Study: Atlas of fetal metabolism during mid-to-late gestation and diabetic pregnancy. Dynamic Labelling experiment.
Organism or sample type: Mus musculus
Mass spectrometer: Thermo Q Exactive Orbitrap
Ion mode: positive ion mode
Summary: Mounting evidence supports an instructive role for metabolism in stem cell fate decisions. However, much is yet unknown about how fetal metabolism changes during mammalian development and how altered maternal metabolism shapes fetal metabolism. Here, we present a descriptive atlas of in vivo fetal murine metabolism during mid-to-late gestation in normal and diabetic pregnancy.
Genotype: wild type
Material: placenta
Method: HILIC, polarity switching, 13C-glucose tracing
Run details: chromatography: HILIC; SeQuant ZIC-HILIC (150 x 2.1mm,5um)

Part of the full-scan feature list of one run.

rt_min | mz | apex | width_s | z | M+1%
26.28 | 145.985 | 2.9e3 | 37 | - | -
26.28 | 253.215 | 2.2e3 | 30 | - | -
26.28 | 177.091 | 2.1e3 | 34 | - | -
26.34 | 104.071 | 8.3e4 | 17 | - | -
26.34 | 141.113 | 1.5e4 | 77 | - | -
26.34 | 174.185 | 5.4e3 | 34 | - | -
26.34 | 224.091 | 2.6e3 | 27 | - | -
26.34 | 128.082 | 2.3e3 | 44 | - | -
26.34 | 151.075 | 2.1e3 | 34 | - | -
26.39 | 186.221 | 7.4e4 | 124 | 1 | 13
26.39 | 158.190 | 7.1e3 | 60 | - | -
26.39 | 526.429 | 2.3e3 | 54 | - | -
26.45 | 112.108 | 4.1e4 | 64 | - | -
26.45 | 150.127 | 2.3e3 | 27 | - | -
26.51 | 109.101 | 4.1e4 | 74 | - | -
26.51 | 538.010 | 3.9e3 | 192 | - | -
26.51 | 179.106 | 2.6e3 | 97 | - | -
26.51 | 318.154 | 2.4e3 | 27 | - | -
26.56 | 212.105 | 1.3e4 | 64 | - | -
26.56 | 212.081 | 5.3e3 | 17 | - | -
26.56 | 121.065 | 3.0e3 | 51 | - | -
26.56 | 97.040 | 2.7e3 | 80 | - | -
26.62 | 104.071 | 8.8e4 | 17 | - | -
26.62 | 112.108 | 3.8e4 | 30 | - | -
26.62 | 212.084 | 1.4e4 | 88 | - | -
26.62 | 241.216 | 2.5e3 | 44 | - | -
26.62 | 114.113 | 2.1e3 | 40 | - | -
26.67 | 264.158 | 2.9e3 | 71 | - | -
26.67 | 97.076 | 2.6e3 | 37 | - | -
26.73 | 95.061 | 5.3e4 | 30 | - | -
26.73 | 98.072 | 2.7e3 | 67 | - | -
26.73 | 680.477 | 2.4e3 | 60 | - | -
26.73 | 295.164 | 2.2e3 | 27 | - | -
26.79 | 181.086 | 2.2e3 | 41 | - | -
26.84 | 95.086 | 9.5e4 | 47 | - | -
26.84 | 254.149 | 2.1e3 | 27 | - | -
26.90 | 422.183 | 3.4e3 | 131 | - | -
26.90 | 482.403 | 2.9e3 | 34 | - | -
26.90 | 283.173 | 2.7e3 | 57 | - | -
26.90 | 120.081 | 2.6e3 | 171 | - | -
26.90 | 259.169 | 1.9e3 | 27 | - | -
26.96 | 392.286 | 2.8e3 | 57 | - | -
26.96 | 96.045 | 2.3e3 | 27 | - | -
27.01 | 334.111 | 3.5e3 | 27 | - | -
27.01 | 541.982 | 3.1e3 | 34 | - | -
27.01 | 284.168 | 2.7e3 | 43 | - | -
27.07 | 217.158 | 2.6e3 | 13 | - | -
27.07 | 526.429 | 2.5e3 | 47 | - | -
27.12 | 131.162 | 6.7e4 | 54 | - | -
27.12 | 150.091 | 2.1e3 | 13 | - | -
27.18 | 112.108 | 4.5e4 | 74 | - | -
27.18 | 200.128 | 3.3e3 | 98 | - | -
27.18 | 209.128 | 3.1e3 | 158 | - | -
27.18 | 537.164 | 3.0e3 | 37 | - | -
27.18 | 394.188 | 2.7e3 | 94 | - | -
27.18 | 277.106 | 2.3e3 | 37 | - | -
27.24 | 126.102 | 3.1e3 | 67 | - | -
27.24 | 130.032 | 3.1e3 | 232 | - | -
27.24 | 258.152 | 2.3e3 | 20 | - | -
27.29 | 90.092 | 5.3e4 | 94 | - | -
27.29 | 388.210 | 2.7e3 | 67 | - | -
27.29 | 95.087 | 2.5e3 | 23 | - | -
27.35 | 95.061 | 5.7e4 | 54 | - | -
27.35 | 295.164 | 2.8e3 | 23 | - | -
27.46 | 128.082 | 2.9e3 | 50 | - | -
27.51 | 165.091 | 3.4e3 | 261 | - | -
27.57 | 130.153 | 8.8e3 | 26 | - | -
27.62 | 228.006 | 2.6e3 | 23 | - | -
27.68 | 227.247 | 3.4e3 | 23 | - | -
27.73 | 131.156 | 6.1e3 | 37 | - | -
27.79 | 130.165 | 4.2e3 | 23 | - | -
27.79 | 253.179 | 2.5e3 | 26 | - | -
